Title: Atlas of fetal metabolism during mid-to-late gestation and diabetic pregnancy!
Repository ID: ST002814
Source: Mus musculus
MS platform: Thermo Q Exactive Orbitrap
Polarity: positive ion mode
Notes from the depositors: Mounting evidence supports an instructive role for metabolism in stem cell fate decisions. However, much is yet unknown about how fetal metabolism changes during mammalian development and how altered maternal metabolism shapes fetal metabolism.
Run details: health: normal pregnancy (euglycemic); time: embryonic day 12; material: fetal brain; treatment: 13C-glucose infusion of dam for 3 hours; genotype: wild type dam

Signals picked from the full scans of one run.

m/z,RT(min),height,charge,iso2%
322.9910,10.92,3.4e4,1,-
140.0207,10.92,7.4e3,-,-
505.9578,10.98,1.2e5,-,-
546.9847,10.98,5.9e4,1,-
522.9854,10.98,5.3e4,1,-
505.9727,10.98,4.3e4,-,-
507.9604,10.98,2.7e4,-,-
344.0117,10.98,2.5e4,-,-
603.9340,10.98,1.9e4,-,-
489.0062,10.98,1.2e4,-,-
562.9631,10.98,1.2e4,-,-
103.0867,10.98,1.1e4,-,-
501.0162,10.98,9.6e3,-,-
242.1568,10.98,8.5e3,-,-
219.1330,10.98,7.9e3,-,-
263.0860,11.03,3.5e4,-,-
409.1545,11.03,3.4e4,-,-
527.9382,11.03,3.3e4,-,-
344.0474,11.03,2.8e4,-,-
372.0336,11.03,1.5e4,-,-
212.0502,11.03,1.4e4,-,-
543.9163,11.03,8.2e3,-,-
543.9557,11.03,8.1e3,-,-
190.1558,11.03,7.4e3,-,-
328.0735,11.09,1.4e5,1,-
306.0740,11.09,8.2e4,-,-
539.1607,11.09,2.8e4,-,-
175.1435,11.09,2.7e4,-,-
402.2248,11.09,1.5e4,-,-
350.0554,11.09,1.2e4,-,-
298.2726,11.09,8.1e3,-,-
265.0548,11.09,6.6e3,-,-
226.1791,11.09,5.9e3,-,-
133.1126,11.15,3.5e4,-,-
133.1020,11.15,2.7e4,-,-
70.0656,11.15,1.7e4,-,-
298.1858,11.15,1.5e4,-,-
133.1009,11.15,1.5e4,-,-
133.1035,11.15,1.1e4,-,-
621.6921,11.15,1.1e4,-,-
